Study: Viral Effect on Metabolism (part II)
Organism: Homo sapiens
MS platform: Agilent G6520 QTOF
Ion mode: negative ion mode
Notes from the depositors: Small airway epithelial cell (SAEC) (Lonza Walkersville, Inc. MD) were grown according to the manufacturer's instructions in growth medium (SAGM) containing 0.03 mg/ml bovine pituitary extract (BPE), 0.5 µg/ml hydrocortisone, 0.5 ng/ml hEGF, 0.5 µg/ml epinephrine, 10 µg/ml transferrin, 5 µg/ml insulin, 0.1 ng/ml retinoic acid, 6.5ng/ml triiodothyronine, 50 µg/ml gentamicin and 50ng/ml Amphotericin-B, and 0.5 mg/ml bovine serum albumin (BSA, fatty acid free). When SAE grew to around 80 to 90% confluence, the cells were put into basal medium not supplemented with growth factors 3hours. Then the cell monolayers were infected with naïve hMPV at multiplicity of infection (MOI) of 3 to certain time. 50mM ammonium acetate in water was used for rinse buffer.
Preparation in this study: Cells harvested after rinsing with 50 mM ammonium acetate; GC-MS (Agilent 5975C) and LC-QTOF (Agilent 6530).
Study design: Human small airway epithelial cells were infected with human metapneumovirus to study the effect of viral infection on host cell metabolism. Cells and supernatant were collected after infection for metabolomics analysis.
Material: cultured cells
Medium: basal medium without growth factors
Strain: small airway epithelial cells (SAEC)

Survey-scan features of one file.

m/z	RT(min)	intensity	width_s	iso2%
279.060	10.67	3.2e3	16	-
532.977	10.67	2.3e3	13	-
573.116	10.67	2.0e3	20	-
509.155	10.67	1.7e3	20	-
246.004	10.67	1.6e3	25	-
728.419	10.67	1.5e3	20	-
745.049	10.67	1.5e3	20	-
253.022	10.67	1.5e3	6	-
579.068	10.67	1.5e3	5	-
580.349	10.68	3.6e3	19	-
427.018	10.68	3.2e3	13	-
314.023	10.68	3.1e3	21	-
233.043	10.68	2.7e3	14	-
130.043	10.68	2.5e3	32	-
639.086	10.68	2.0e3	22	-
295.973	10.68	2.0e3	21	-
400.103	10.68	1.5e3	10	-
548.217	10.68	1.2e3	12	-
593.142	10.68	1.2e3	21	-
579.314	10.68	1.2e3	14	-
533.123	10.70	3.2e3	21	-
367.114	10.70	2.5e3	18	-
754.436	10.70	1.9e3	22	-
511.140	10.70	1.7e3	9	-
756.423	10.70	1.6e3	8	-
340.990	10.70	1.5e3	47	-
564.326	10.70	1.5e3	28	-
679.078	10.70	1.4e3	22	-
582.356	10.70	1.4e3	36	-
570.024	10.70	1.3e3	12	-
115.076	10.70	1.2e3	96	-
373.058	10.72	4.3e3	11	-
318.105	10.72	3.3e3	15	-
190.010	10.72	3.2e3	21	-
354.122	10.72	2.9e3	18	-
358.093	10.72	2.1e3	15	-
361.946	10.72	2.0e3	20	-
342.095	10.72	1.8e3	14	-
565.315	10.72	1.4e3	23	-
416.892	10.72	1.3e3	11	-
467.908	10.72	1.2e3	16	-
606.359	10.73	1.9e3	21	-
334.070	10.73	1.5e3	27	-
530.039	10.73	1.5e3	27	-
537.310	10.73	1.4e3	23	-
622.350	10.73	1.4e3	20	-
563.321	10.75	3.5e3	22	-
608.356	10.75	1.5e3	11	-
414.989	10.75	1.5e3	27	-
756.414	10.75	1.5e3	18	-
401.936	10.75	1.3e3	18	-
345.067	10.77	3.8e3	14	-
432.092	10.77	2.5e3	9	-
247.984	10.77	1.7e3	46	-
418.085	10.77	1.6e3	18	-
255.104	10.77	1.6e3	43	-
281.107	10.77	1.3e3	9	-
464.057	10.77	1.3e3	11	-
517.175	10.77	1.3e3	18	-
431.100	10.78	4.0e3	18	-
419.148	10.78	4.0e3	28	-
497.070	10.78	3.7e3	36	-
337.233	10.78	2.7e3	81	-
525.111	10.78	2.7e3	27	-
968.003	10.78	2.5e3	16	-
1041.042	10.78	2.3e3	6	-
130.041	10.78	2.2e3	7	-
365.264	10.78	1.8e3	63	-
329.986	10.78	1.8e3	66	-
605.997	10.78	1.5e3	217	-
956.981	10.78	1.3e3	19	-
496.975	10.78	1.2e3	43	-
238.962	10.78	1.2e3	9	-
205.054	10.80	3.8e3	52	-
603.032	10.80	1.7e3	18	-
513.100	10.80	1.7e3	8	-
343.124	10.80	1.6e3	15	-
395.187	10.80	1.5e3	24	-
501.153	10.80	1.5e3	27	-
609.349	10.80	1.3e3	15	-
350.869	10.80	1.2e3	10	-
455.058	10.82	3.1e3	38	-
473.110	10.82	1.9e3	39	-
674.919	10.82	1.9e3	33	-
195.085	10.82	1.5e3	8	-
518.960	10.82	1.3e3	67	-
416.068	10.82	1.3e3	32	-
459.143	10.83	3.1e3	25	-
521.030	10.83	2.4e3	41	-
631.076	10.83	2.2e3	28	-
435.172	10.83	1.7e3	16	-
269.035	10.83	1.4e3	10	-
310.107	10.83	1.4e3	18	-
147.103	10.83	1.4e3	32	-
427.014	10.85	3.5e3	46	-
737.041	10.85	2.0e3	24	-
225.081	10.85	1.9e3	102	-
371.183	10.85	1.7e3	52	-
309.022	10.85	1.7e3	29	-
358.168	10.85	1.6e3	45	-
165.062	10.85	1.4e3	37	-
439.029	10.87	3.7e3	42	-
163.049	10.87	3.3e3	44	-
777.032	10.87	1.2e3	19	-
300.990	10.87	1.2e3	40	-
380.980	10.87	1.2e3	24	-
502.984	10.88	4.0e3	41	-
367.048	10.88	1.6e3	54	-
334.067	10.88	1.3e3	18	-
217.004	10.88	1.2e3	24	-
466.964	10.88	1.2e3	6	-
249.080	10.90	3.1e3	38	-
249.034	10.90	3.0e3	29	-
273.042	10.90	2.7e3	50	-
474.948	10.90	2.2e3	37	-
143.021	10.90	2.1e3	99	-
544.988	10.90	2.0e3	47	-
277.025	10.90	1.5e3	7	-
307.030	10.90	1.3e3	6	-
376.906	10.92	2.8e3	54	-
568.955	10.93	3.7e3	32	-
99.006	10.93	3.3e3	100	-
479.016	10.93	2.3e3	12	-
414.252	10.93	1.6e3	24	-
359.025	10.93	1.2e3	44	-
537.057	10.95	1.5e3	29	-
416.887	10.95	1.5e3	8	-
824.725	10.95	1.5e3	37	-
164.978	10.97	3.3e3	86	-
431.097	10.97	2.8e3	31	-
343.130	10.97	1.5e3	12	-
546.826	10.97	1.5e3	37	-
337.032	10.97	1.4e3	6	-
412.994	10.97	1.3e3	23	-
60.018	10.97	1.3e3	67	-
444.974	10.97	1.3e3	41	-
391.018	10.97	1.2e3	26	-
612.797	10.98	2.0e3	37	-
297.043	10.98	1.7e3	39	-
222.931	10.98	1.6e3	16	-
304.935	10.98	1.4e3	67	-
349.028	10.98	1.4e3	15	-
540.910	10.98	1.2e3	11	-
410.894	10.98	1.2e3	14	-
506.831	11.00	2.7e3	37	-
608.949	11.00	2.1e3	36	-
458.908	11.00	1.7e3	47	-
434.857	11.00	1.5e3	46	-
229.087	11.00	1.5e3	11	-
517.285	11.00	1.4e3	10	-
394.976	11.00	1.3e3	73	-
186.094	11.00	1.2e3	37	-
431.166	11.00	1.2e3	8	-
258.049	11.00	1.2e3	35	-
392.936	11.02	3.0e3	56	-
156.954	11.02	2.6e3	139	-
218.987	11.02	2.1e3	57	-
532.978	11.02	1.9e3	13	-
156.986	11.02	1.6e3	15	-
243.073	11.02	1.2e3	8	-
440.861	11.03	2.2e3	38	-
416.895	11.03	1.6e3	15	-
293.178	11.03	1.5e3	42	-
178.983	11.03	1.5e3	109	-
262.073	11.03	1.4e3	39	-
434.289	11.03	1.3e3	27	-
574.982	11.03	1.3e3	25	-
540.820	11.03	1.2e3	23	-
280.976	11.05	3.4e3	122	-
341.068	11.05	2.9e3	7	-
382.990	11.05	1.7e3	38	-
277.027	11.05	1.4e3	8	-
180.953	11.07	2.1e3	146	-
325.036	11.07	1.4e3	8	-
456.835	11.07	1.4e3	57	-
562.801	11.07	1.3e3	40	-
328.895	11.07	1.3e3	43	-
354.856	11.07	1.2e3	68	-
229.082	11.08	1.5e3	9	-
547.216	11.08	1.5e3	16	-
146.045	11.08	1.3e3	30	-
177.985	11.10	2.0e3	120	-
262.077	11.10	1.3e3	9	-
345.069	11.12	3.0e3	10	-
352.860	11.12	2.1e3	80	-
217.087	11.12	1.8e3	36	-
466.955	11.12	1.8e3	34	-
286.905	11.12	1.7e3	10	-
532.972	11.12	1.6e3	12	-
432.266	11.12	1.5e3	18	-
473.280	11.12	1.4e3	31	-
334.138	11.12	1.4e3	13	-
241.219	11.13	2.0e3	8	-
277.021	11.13	1.7e3	6	-
469.025	11.15	1.5e3	46	-
242.949	11.15	1.4e3	49	-
255.025	11.18	1.9e3	31	-
371.076	11.18	1.5e3	58	-
343.130	11.18	1.3e3	6	-
475.295	11.18	1.2e3	16	-
514.290	11.20	1.5e3	34	-
448.263	11.20	1.3e3	26	-
365.099	11.20	1.2e3	12	-
289.073	11.22	4.0e3	136	-
461.284	11.22	1.6e3	9	-
494.980	11.22	1.4e3	49	-
238.958	11.23	1.4e3	36	-
529.281	11.23	1.3e3	33	-
444.979	11.23	1.3e3	10	-
532.961	11.25	1.4e3	8	-
248.050	11.25	1.3e3	5	-
488.272	11.25	1.2e3	8	-
345.074	11.27	2.9e3	24	-
417.269	11.27	1.6e3	46	-
286.909	11.27	1.4e3	10	-
287.099	11.27	1.2e3	25	-
222.930	11.28	1.8e3	9	-
412.993	11.30	1.4e3	43	-
529.287	11.30	1.3e3	13	-
330.984	11.32	1.8e3	84	-
351.089	11.32	1.5e3	30	-
362.970	11.32	1.2e3	18	-
258.986	11.33	2.4e3	65	-
435.280	11.33	1.2e3	12	-
291.096	11.35	2.6e3	26	-
325.031	11.35	1.2e3	16	-
230.987	11.38	2.5e3	152	-
513.295	11.38	1.4e3	22	-
380.973	11.38	1.3e3	11	-
390.252	11.42	1.9e3	47	-
480.970	11.42	1.6e3	69	-
430.973	11.42	1.5e3	36	-
132.013	11.42	1.4e3	117	-
372.999	11.42	1.4e3	33	-
307.027	11.43	1.7e3	71	-
248.051	11.43	1.2e3	10	-
472.256	11.47	1.5e3	27	-
391.245	11.47	1.2e3	26	-
275.219	11.48	1.8e3	38	-
165.018	11.48	1.3e3	26	-
661.371	11.48	1.3e3	8	-
416.842	11.50	1.7e3	54	-
330.987	11.50	1.5e3	11	-
380.977	11.50	1.4e3	11	-
238.961	11.50	1.3e3	16	-
326.907	11.52	1.5e3	63	-
239.090	11.55	2.2e3	20	-
262.075	11.55	2.0e3	19	-
371.072	11.55	1.5e3	10	-
460.297	11.55	1.2e3	8	-
143.107	11.57	2.1e3	123	-
426.960	11.57	2.0e3	50	-
275.104	11.57	1.6e3	107	-
515.294	11.58	2.3e3	44	-
414.253	11.58	1.6e3	38	-
384.951	11.58	1.6e3	48	-
466.951	11.58	1.4e3	20	-
320.996	11.58	1.3e3	20	-
121.029	11.60	1.8e3	76	-
529.283	11.60	1.6e3	21	-
360.989	11.63	2.3e3	89	-
417.267	11.63	1.8e3	27	-
358.942	11.63	1.2e3	21	-
302.947	11.65	2.3e3	92	-
258.985	11.65	2.2e3	46	-
241.217	11.65	1.8e3	39	-
416.846	11.65	1.6e3	36	-
209.069	11.67	2.7e3	362	-
276.943	11.67	1.9e3	121	-
262.071	11.67	1.2e3	7	-
286.913	11.68	2.2e3	61	-
463.292	11.68	1.6e3	24	-
517.281	11.68	1.5e3	42	-
243.075	11.70	1.9e3	53	-
255.024	11.70	1.8e3	70	-
448.263	11.70	1.5e3	27	-
165.018	11.70	1.3e3	7	-
442.987	11.70	1.3e3	30	-
325.025	11.72	1.8e3	11	-
222.931	11.72	1.4e3	55	-
543.295	11.72	1.3e3	13	-
497.279	11.72	1.3e3	69	-
460.312	11.72	1.2e3	6	-
344.960	11.73	3.5e3	55	-
178.985	11.73	1.5e3	18	-
211.065	11.75	1.8e3	116	-
368.917	11.75	1.7e3	40	-
529.290	11.75	1.6e3	11	-
246.901	11.75	1.2e3	14	-
194.940	11.77	3.0e3	62	-
196.992	11.77	1.4e3	30	-
430.976	11.77	1.3e3	14	-
174.956	11.77	1.3e3	56	-
501.269	11.77	1.2e3	35	-
286.101	11.78	1.9e3	84	-
337.229	11.78	1.6e3	15	-
388.133	11.78	1.2e3	28	-
296.941	11.80	1.3e3	52	-
471.266	11.82	1.3e3	29	-
165.021	11.85	1.5e3	24	-
490.288	11.85	1.2e3	20	-
130.993	11.87	1.9e3	166	-
225.079	11.88	2.0e3	69	-
468.279	11.88	1.3e3	13	-
293.176	11.88	1.2e3	15	-
391.242	11.88	1.2e3	19	-
280.979	11.90	2.5e3	8	-
199.170	11.90	1.5e3	50	-
196.989	11.92	1.3e3	46	-
637.345	11.92	1.3e3	20	-
345.086	11.93	1.8e3	4	-
400.864	11.93	1.3e3	23	-
592.330	11.93	1.2e3	46	-
320.995	11.95	1.5e3	33	-
418.253	11.95	1.4e3	81	-
530.302	11.97	1.3e3	16	-
462.270	11.97	1.2e3	12	-
430.972	11.98	1.3e3	48	-
262.954	12.00	4.0e3	79	-
214.940	12.00	2.5e3	75	-
259.070	12.00	1.4e3	9	-
94.981	12.02	2.7e3	125	-
262.074	12.02	1.6e3	27	-
174.959	12.02	1.3e3	9	-
337.233	12.03	1.6e3	40	-
490.290	12.03	1.3e3	17	-
661.367	12.05	1.4e3	70	-
320.906	12.05	1.3e3	31	-
417.270	12.07	1.8e3	18	-
194.941	12.08	2.9e3	50	-
248.046	12.10	1.7e3	53	-
254.959	12.12	3.2e3	82	-
220.944	12.12	2.0e3	86	-
263.103	12.12	1.6e3	50	-
136.937	12.13	2.9e3	86	-
263.014	12.13	2.0e3	8	-
531.286	12.13	1.8e3	58	-
663.363	12.15	2.3e3	169	-
352.861	12.15	1.5e3	21	-
231.980	12.15	1.4e3	41	-
637.344	12.15	1.4e3	18	-
494.298	12.17	1.9e3	85	-
245.044	12.17	1.2e3	13	-
512.311	12.17	1.2e3	18	-
176.929	12.18	1.5e3	81	-
474.262	12.18	1.3e3	9	-
475.299	12.20	1.9e3	75	-
468.277	12.20	1.5e3	14	-
317.098	12.20	1.2e3	28	-
302.884	12.20	1.2e3	6	-
253.073	12.21	3.2e3	155	-
365.240	12.21	1.5e3	12	-
271.025	12.21	1.3e3	8	-
468.269	12.21	1.3e3	32	-
291.099	12.23	2.2e3	27	-
232.923	12.23	1.6e3	56	-
194.982	12.23	1.3e3	17	-
199.172	12.23	1.2e3	14	-
262.075	12.25	1.6e3	40	-
165.036	12.27	2.0e3	11	-
665.340	12.27	1.2e3	52	-
530.298	12.28	1.4e3	22	-
517.285	12.30	2.3e3	37	-
501.273	12.30	1.4e3	5	-
351.093	12.30	1.4e3	27	-
555.306	12.30	1.2e3	15	-
325.022	12.31	2.0e3	32	-
505.270	12.31	1.6e3	8	-
512.320	12.33	1.6e3	25	-
337.230	12.33	1.4e3	6	-
365.230	12.35	1.7e3	17	-
388.133	12.35	1.7e3	27	-
232.921	12.35	1.7e3	6	-
248.048	12.35	1.5e3	6	-
271.028	12.36	1.3e3	4	-
457.290	12.36	1.2e3	8	-
529.286	12.38	2.0e3	76	-
491.275	12.38	1.6e3	21	-
133.000	12.38	1.3e3	14	-
531.290	12.40	1.9e3	20	-
325.023	12.40	1.9e3	4	-
583.343	12.40	1.4e3	8	-
418.256	12.40	1.2e3	19	-
201.025	12.41	1.7e3	58	-
232.925	12.41	1.4e3	8	-
273.021	12.41	1.3e3	32	-
446.250	12.41	1.3e3	15	-
624.401	12.41	1.3e3	53	-
192.069	12.43	2.1e3	137	-
344.985	12.43	1.7e3	13	-
194.057	12.43	1.3e3	89	-
511.323	12.45	4.1e3	55	-
248.045	12.45	1.9e3	5	-
330.980	12.45	1.7e3	22	-
241.216	12.45	1.6e3	52	-
515.294	12.46	3.5e3	89	-
501.269	12.46	1.5e3	33	-
274.054	12.48	3.6e3	113	-
217.003	12.48	3.2e3	49	-
345.088	12.48	2.3e3	65	-
